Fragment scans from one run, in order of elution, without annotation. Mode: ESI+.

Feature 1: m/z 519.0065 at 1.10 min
strong (>30%): 252.8900 309.2735 384.8152 395.4852 406.0004 410.8964 423.1748 440.8427 441.1267 442.4796 443.9468 447.9075 451.4896 451.9915 458.5014 460.4753 466.8610 498.4804 502.2086 505.1056 507.4953
medium (5-30%): 234.0492 352.8621 397.8501 412.8703 442.9165 490.8144 491.4932

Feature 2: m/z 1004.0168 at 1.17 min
strong (>30%): 943.9856 944.1539 949.5152
medium (5-30%): 400.9311 424.0554 437.2549 770.0903 871.9932 886.5607 901.5474 927.8824 944.2089 944.2578 944.9914 945.9883 946.0923

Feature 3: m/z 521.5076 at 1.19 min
strong (>30%): 274.9973 334.4139 350.9817 359.0388 386.8313 387.3596 395.9799 403.6874 410.8522 413.2585 428.8813 430.8483 432.7288 443.0087 443.8422 444.5297 451.4915 465.8475 472.8242 475.1316 480.4835 482.8057 484.8663 495.8108 495.8596 499.7736 502.8865 507.4777

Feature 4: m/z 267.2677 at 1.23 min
strong (>30%): 122.9868 131.0026 132.9064 152.9543 157.9029 166.0532 167.9166 169.9407 171.0757 182.9342 198.9324 199.0632 216.9240 218.0239 219.9488 230.9288 234.9450 234.9754 235.9520 236.9491 239.9343 241.1435 247.9237 248.0427 252.9440
medium (5-30%): 149.0117 237.9574 238.9587

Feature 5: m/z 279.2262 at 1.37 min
strong (>30%): 116.9313 117.9314 119.0854 133.0326 134.9385 143.9973 156.9845 164.9657 165.0117 167.9424 170.9716 184.0010 198.8865 203.0566 212.9176 213.0831 217.9417 218.9264 235.9612 254.9344 255.8849 259.1244 263.9133
medium (5-30%): 138.9608 154.9477 188.9769 240.0391 246.9257

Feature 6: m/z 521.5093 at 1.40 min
strong (>30%): 374.8649 384.3669 391.1779 395.4762 396.4867 398.8507 422.8027 429.3676 438.8407 442.7828 448.3919 451.4717 452.0171 472.9880 480.9764 498.4887 498.5428 499.0092 500.4765 507.5008
medium (5-30%): 345.1375 372.8306 388.8839 431.1705 450.8887 496.9985 504.9270 507.7849

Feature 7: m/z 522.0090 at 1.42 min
strong (>30%): 199.0351 312.9010 315.3863 355.8576 380.3997 405.8364 411.8850 423.9814 426.8942 427.8728 428.7413 429.2810 429.3387 432.7951 442.4876 442.5192 454.8166 480.4761 493.1351 498.4942 507.4802 507.9979 516.5012 519.0129 520.1600
medium (5-30%): 444.4711 466.8484 481.2905

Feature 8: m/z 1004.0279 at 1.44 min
strong (>30%): 473.8623 943.9829
medium (5-30%): 591.8893 660.7849 698.7246 712.0470 822.8754 911.5778 912.6891 926.7493 944.5201 944.9773 945.0275 945.0820 945.9816 954.2029 967.7612
weak (<5%): 898.9152

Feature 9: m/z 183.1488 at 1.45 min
strong (>30%): 88.9487 97.9579 115.9709 124.9706 133.9779 134.9388 136.9424 142.9774 156.9770 173.9702 174.9798
medium (5-30%): 86.0391 106.9610 107.0248 116.0190 116.0597 120.9462 128.9691 134.8695 138.9619 143.0037 144.9583 146.9658 152.9438 170.9583 175.0685 180.9542

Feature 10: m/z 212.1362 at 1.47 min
strong (>30%): 64.9667 88.9602 89.1171 90.9045 106.9631 116.9276 122.9515 124.9710 133.9806 138.9607 140.9868 142.9816 143.9877 145.9533 147.0540 156.9591 158.9794 163.9607 172.9683 174.9843 176.9790 179.9416 182.9368 191.9386 195.9827 196.9417
medium (5-30%): 115.9663 134.9457

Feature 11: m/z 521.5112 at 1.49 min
strong (>30%): 205.1623 258.9485 327.1830 350.9038 353.2475 389.3825 395.4818 424.4803 424.9775 434.3817 450.3275 451.4956 486.8660 489.5820 498.4907 499.5118 507.4953
medium (5-30%): 359.2389 400.9312 419.8514 422.9953 428.2188 442.4813 443.2729 462.9419 462.9890 480.5058 495.8999

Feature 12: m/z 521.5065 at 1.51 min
strong (>30%): 115.0356 357.8867 374.3454 387.4773 388.0138 392.8951 395.4835 397.4698 404.4794 409.1932 410.8807 418.8697 432.5057 441.0144 442.4846 451.4804 452.0004 465.1998 474.7982 476.8026 489.4806 489.5158 492.8307 498.4941 498.9728 507.5049 507.9979 516.5104

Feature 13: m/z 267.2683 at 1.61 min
strong (>30%): 95.0875 131.0009 132.9568 133.9794 134.9411 149.0141 174.9896 177.9143 182.9333 184.9789 188.9960 192.9705 194.9094 196.9976 200.9140 200.9412 207.1069 207.9435 217.9240 218.9558 230.9288 232.9886 234.9559 236.9521 248.9425 248.9645
medium (5-30%): 212.9379 216.9532

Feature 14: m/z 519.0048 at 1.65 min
strong (>30%): 207.0581 300.9150 373.9566 378.8882 400.8830 425.4734 430.8566 431.3439 433.4615 442.4837 446.8012 451.4866 489.4759 498.4939 507.4965 516.8220 519.0037
medium (5-30%): 325.9067 355.2162 375.8783 393.9047 408.8268 413.2625 428.3721 458.8039 460.7615 470.8492 490.8233

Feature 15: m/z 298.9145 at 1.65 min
strong (>30%): 95.0894 103.0762 112.0263 155.0120 161.1383 163.1442 165.1599 180.9568 191.8696 217.9268 220.9527 221.2248 222.8578 230.9286 233.9124 256.1966 257.2498 260.9171 270.9193 289.9248 293.1237 295.0782 296.9124 297.2895
medium (5-30%): 117.0883 212.8507 244.9262 250.9391

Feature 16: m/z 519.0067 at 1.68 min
strong (>30%): 300.3146 379.8640 392.3622 395.4847 404.4745 411.7874 416.0038 424.9071 436.8963 442.9997 445.9139 446.4853 447.7933 448.8116 451.4860 460.8078 499.1417 499.4750 507.5023 508.0013
medium (5-30%): 386.8854 423.8865 424.4705 442.4891 451.9909 471.1981 494.8274 498.4976

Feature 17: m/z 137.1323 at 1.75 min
strong (>30%): 97.9558 113.9734 115.9674 116.9300 117.9420 118.9398 124.9709 126.9060 133.9792 134.9419
medium (5-30%): 106.9609 134.0298

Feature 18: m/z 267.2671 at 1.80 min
strong (>30%): 116.9301 149.0116 152.0914 162.9283 168.9878 176.9022 182.9072 185.9296 187.0269 191.8861 198.9314 203.9048 232.9946 234.9478 236.9463 244.9044 256.9070 265.2043
medium (5-30%): 131.0123 134.9433 137.0238 152.9462 188.9768 206.8550 210.8792 216.9443 235.0972 253.9571

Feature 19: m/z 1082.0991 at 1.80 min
strong (>30%): 125.0755 144.0799 161.1029 162.1060 780.7180 838.9627 889.5710
medium (5-30%): 59.9303 75.0878 132.0661 157.0824 172.1438 284.0318 526.9865 899.5710 956.6556

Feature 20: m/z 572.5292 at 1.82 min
strong (>30%): 127.0272 130.9964 379.3957 387.9275 412.8059 436.8597 449.3106 451.4887 476.8545 478.8719 494.2754 515.0782 522.2124 526.5022 526.9660 528.8466 529.4734 538.7955
medium (5-30%): 81.0136 135.0035 550.7680

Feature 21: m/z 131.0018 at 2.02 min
strong (>30%): 116.9333 125.9870

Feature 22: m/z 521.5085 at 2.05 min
strong (>30%): 115.0335 315.1957 369.8297 374.9074 382.3420 387.2345 395.4697 402.2902 406.9833 428.8445 429.8249 442.4859 444.9578 451.4907 473.8105 480.4882 480.9940 498.4999 498.5741 498.9872 507.4968 507.9889
medium (5-30%): 308.9031 400.8474 408.8150 424.2478 424.4814 454.8380

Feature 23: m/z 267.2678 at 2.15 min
strong (>30%): 131.0018 131.9017 137.1333 161.9574 164.9325 170.9584 178.0018 178.9451 180.9916 191.9358 200.9506 228.9502 239.9311 252.9914
medium (5-30%): 141.9117 149.0141 155.0615 168.9258 174.9001 198.9229 200.9227 218.9475 231.9363 249.1842

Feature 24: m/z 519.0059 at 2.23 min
strong (>30%): 338.1126 357.3753 368.9621 375.8788 376.1565 377.1369 389.3904 407.8828 413.2832 414.7645 424.4595 443.5159 449.3026 451.1552 451.5017 451.9752 463.0062 470.8411 480.4928 481.7754 488.8034 489.4896 498.4950 499.0008 507.5141 508.3972 516.4926 517.1527

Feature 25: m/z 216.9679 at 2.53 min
strong (>30%): 59.9319 64.9379 98.9744 112.9896 116.9335 128.9873 130.9997 133.0143 137.0309 139.0992 149.0102 155.9868 158.0230 158.9770 161.0224 161.0552 162.9589 163.9863 170.9613 174.9397 176.9686 177.9330 180.1712 194.9040 195.0206 198.9807 199.9904 201.9303

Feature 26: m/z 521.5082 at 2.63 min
strong (>30%): 366.8640 428.8449 432.4771 498.4945 507.5159
medium (5-30%): 150.9679 264.8971 334.9129 356.9507 380.8155 391.9459 395.4814 400.8398 408.8887 423.9083 428.9378 433.3172 442.4815 442.9801 445.7641 446.4783 451.4804 460.4933 481.8280 482.2953 482.3390 489.5074 507.9981

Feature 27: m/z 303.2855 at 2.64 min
strong (>30%): 131.0011 149.0119 173.0325 196.9420 199.0241 210.8767 232.9342 237.8748 245.8894 260.9336 263.9090 281.8843 290.8844 292.8927
medium (5-30%): 52.9846 146.9360 228.2558 238.8790 239.9314 246.2076
weak (<5%): 180.9437 288.0352

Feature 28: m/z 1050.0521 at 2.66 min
strong (>30%): 129.0522 132.9042
medium (5-30%): 128.0471 128.1169 135.0660 519.4985 718.7668 812.7178 863.6210 874.7034 889.6019 891.5369 900.0853 904.0579 904.9312 920.0597 921.5746 943.5434 943.9860 945.5607 1026.0399
weak (<5%): 129.0755 905.1287 905.4459

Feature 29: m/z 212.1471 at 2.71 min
strong (>30%): 83.9744 97.9609 104.9589 106.9612 115.9635 133.9759 134.9441 138.9656 142.9838 156.9601 158.9621 163.9671 174.9723 176.9776 195.9134
medium (5-30%): 120.9529 134.9760 139.0079 170.9589 192.0960 196.9309

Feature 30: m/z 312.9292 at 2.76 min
strong (>30%): 90.0967 116.9723 127.1462 135.1146 169.1148 192.9846 209.9477 215.0609 216.1135 221.0329 221.9743 232.9586 236.9968 238.9436 244.9889 248.8958 259.8937 260.9126 265.0882 273.8874 276.9026 278.8969 278.9301 283.1380 289.2991 292.9166 294.9182 312.9331

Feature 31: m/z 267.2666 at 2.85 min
strong (>30%): 95.0875 112.9948 117.0540 128.0403 131.0065 134.9421 142.0208 149.0069 174.9660 177.0109 180.9463 189.0699 189.9708 190.9562 191.9414 192.0572 194.9595 198.9394 199.9595 200.9479 204.9829 206.9439 216.9290 216.9592 218.9445 220.9607 225.0398 236.8787

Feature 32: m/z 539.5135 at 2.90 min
strong (>30%): 362.4010 364.9651 386.4677 394.9042 398.4100 403.3680 410.8585 430.8361 433.4658 435.8833 436.3652 436.8847 442.4857 446.8786 451.4980 452.4951 455.9881 463.9993 464.8626 466.8706 468.8963 480.4741 492.3317 498.4910 498.9866 503.7301 507.4984 507.9982

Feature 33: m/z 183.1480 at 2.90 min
strong (>30%): 88.9524 97.9579 104.9568 106.9651 107.9630 115.9720 116.9313 120.9527 121.0621 124.9733 125.0689 131.0055 133.9783 134.9403 134.9806 138.9631 142.9863 143.9829 148.9510 152.9487 156.9746 163.9607 172.9643 175.9882 181.0719
medium (5-30%): 111.8811 171.0080 174.9803

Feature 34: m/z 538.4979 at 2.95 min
strong (>30%): 133.0326 257.0348 265.1236 359.8800 398.8549 410.8405 416.2644 420.0918 424.4759 426.8739 426.9807 428.8487 431.8607 439.8415 446.8623 451.4847 460.0918 464.8727 465.0111 480.4884 480.9941 482.9023 498.4937 499.0317 507.9935 520.8954
medium (5-30%): 439.8707 442.4985

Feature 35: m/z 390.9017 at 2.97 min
strong (>30%): 149.0231 169.0500 210.0801 253.9479 293.9078 303.9003 311.1691 314.8940 318.8612 318.9073 319.8777 327.8885 328.1659 331.3913 334.1852 345.2227 352.8813 362.2990 364.9691 365.8436 369.9029 370.2813 370.8772 389.2255
medium (5-30%): 293.9794 312.8801 354.8755 355.1828

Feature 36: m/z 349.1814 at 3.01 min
strong (>30%): 128.9806 132.9868 134.9620 137.0426 149.0021 166.9722 167.0801 191.9194 194.9096 198.9735 218.8942 226.9295 227.0494 242.9136 249.8976 254.9092 257.0859 269.9090 289.8879 290.9183 294.1193 296.0805 301.9065 318.9500 323.8851 340.3987 346.3472 349.1777

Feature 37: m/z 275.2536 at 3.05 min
strong (>30%): 47.0199 106.0149 106.0825 115.0037 134.9417 138.9679 160.9947 162.9387 170.9641 171.0680 195.0195 213.9158 216.9359 216.9593 234.9517 234.9939 236.9615 240.9122 242.9168 254.9093 259.9321
medium (5-30%): 152.9489 183.0285 185.9299 198.9269 208.9344 247.0260 248.9397

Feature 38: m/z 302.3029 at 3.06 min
strong (>30%): 107.0495 115.0314 120.9812 133.0303 161.0350 184.0874 225.9926 227.8742 232.9220 234.9632 243.1988 244.9389 248.9369 260.9174 263.9138 264.9131 266.9533 276.8907
medium (5-30%): 134.9412 170.0367 184.1549 242.9197 254.9250 260.8756 262.9421 282.9203

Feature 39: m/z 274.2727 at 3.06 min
strong (>30%): 112.9905 115.0122 116.9593 133.9587 134.9427 140.9160 152.9488 157.9280 160.9921 170.9662 175.0055 177.0030 178.9985 198.9301 203.9192 216.9445 217.9447 218.9530 221.9297 234.9475 254.9028 258.9004 269.9164
medium (5-30%): 134.9643 198.1887 211.1192 212.9119 252.9567

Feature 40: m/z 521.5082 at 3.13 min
strong (>30%): 95.0099 442.4880 451.4953 498.4945
medium (5-30%): 96.0811 298.8795 357.0743 378.8922 386.9712 388.8604 388.8996 416.2683 424.4779 433.5030 442.6782 443.8507 450.1584 450.4623 452.0002 454.7572 456.8167 464.2949 480.4786 498.9959 499.3337 499.4893 507.5040 508.0067

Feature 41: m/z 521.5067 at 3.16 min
strong (>30%): 211.2115 341.2464 393.3917 404.4831 417.2549 442.4831 442.9962 451.4968 480.4835 480.9807 489.4759 498.4937 507.4932
medium (5-30%): 377.8784 395.4807 395.9832 397.0096 404.9912 407.4205 413.0038 433.4697 442.8162 458.3269 489.9865 491.8020 498.9869 507.9751 512.8236

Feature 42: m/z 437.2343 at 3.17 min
strong (>30%): 437.2354
medium (5-30%): 159.0997 203.9388 266.1444 271.0305 277.9504 278.9129 300.1219 301.8990 302.8917 319.8987 323.2442 334.8904 340.3761 346.8947 347.1823 350.8735 359.1819 360.8688 367.9041 372.8457 378.8629 380.8496 395.1965 396.8605 399.8362 414.8408 420.8254

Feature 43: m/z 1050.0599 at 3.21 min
strong (>30%): 129.0522
medium (5-30%): 125.9245 131.0260 516.3746 529.3315 733.8820 744.7142 802.1313 825.6620 826.1365 831.6968 836.1827 881.6694 927.9426 930.1493 943.9917 944.9787

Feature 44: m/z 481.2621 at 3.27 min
strong (>30%): 131.0034 260.0854 405.8238 481.2648
medium (5-30%): 123.1167 162.9383 193.9966 234.9201 234.9871 255.8144 269.9084 295.2180 314.7715 340.9191 345.2220 359.2532 379.9261 398.8343 406.2406 412.3690 417.2422 420.6578 427.9586 436.8341 460.1720 464.2758

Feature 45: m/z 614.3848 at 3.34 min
strong (>30%): 189.1324 199.1754 199.1979 200.0943 200.1808 227.1930 228.1714 252.1253 257.1718 284.1861 285.1883 313.1829 314.1935 333.1023 355.2275 356.2387 366.9207 375.1384 379.7755 381.2537 398.2710 400.2820 426.2735 450.8085 511.3474 596.3980
medium (5-30%): 242.1668 368.8892

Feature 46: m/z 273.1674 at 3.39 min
strong (>30%): 98.9743 129.0256 140.9183 154.9971 157.9453 171.9560 180.9488 182.9368 186.1249 198.9353 204.9286 209.9474 213.0017 216.9410 224.9203 230.9317 234.9492 250.9360
medium (5-30%): 130.9999 131.9999 149.0141 158.9217 163.9887 201.0436 202.9092 235.2985 252.9565 269.9218

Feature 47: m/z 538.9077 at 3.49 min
strong (>30%): 130.9987 223.0599 304.7884 332.8809 351.3657 368.8824 377.9830 387.1875 390.0655 391.1425 393.8259 395.4815 396.4868 404.4832 405.2556 415.4166 424.4854 428.8594 429.8871 433.9380 442.4903 446.8600 447.8741 451.4879 452.0045 480.4680 498.5029 508.8274

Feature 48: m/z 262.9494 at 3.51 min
strong (>30%): 49.9978 97.9914 99.9900 133.9863 134.9388 139.1765 140.9821 144.0187 149.0122 156.0414 162.0042 165.0552 165.9456 170.9846 178.1198 188.9741 200.1968 205.1264 206.1320 212.9205 216.9415 220.9381 232.9340 237.0991 239.9343 244.9377 246.1293 247.0820

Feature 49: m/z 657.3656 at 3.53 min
strong (>30%): 516.8449 657.3688
medium (5-30%): 135.0104 152.8799 296.1351 360.9296 366.8636 376.8998 392.9699 480.8501 507.8006 524.8885 530.7512 545.2739 590.6707 603.3986 622.7225 640.0845

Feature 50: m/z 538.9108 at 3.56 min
strong (>30%): 259.0443 299.9051 313.2001 339.9251 341.2355 344.7976 350.8641 370.8860 377.9714 391.3392 395.4799 396.4670 404.4392 404.4863 408.8551 410.8603 424.4936 428.8581 442.4802 448.8744 451.4963 451.9706 453.9390 468.8273 480.4749 480.9939 498.4896 507.4913

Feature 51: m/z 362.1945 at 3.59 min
strong (>30%): 131.0715 166.0837 177.1099 179.1314 180.9649 182.0930 182.9072 183.1574 200.9731 205.1337 230.9317 246.9443 260.9043 286.9354 288.8860 291.0096 298.9104 300.0049 301.2119 303.1113 324.1927 330.9277 336.9211 338.7892 341.2612 342.8209 359.1859 359.2560

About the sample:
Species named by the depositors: Bryozoan and Tunicates
Acquired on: maXis
Study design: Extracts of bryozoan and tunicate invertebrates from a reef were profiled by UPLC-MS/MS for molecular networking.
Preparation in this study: Invertebrate extracts analysed by UPLC-MS/MS on a maXis instrument.
Method: UPLC-MS/MS, maXis
Material: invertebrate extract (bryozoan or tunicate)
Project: Moorea Reef Invertebrate Interactions UPLC MS/MS
Accession: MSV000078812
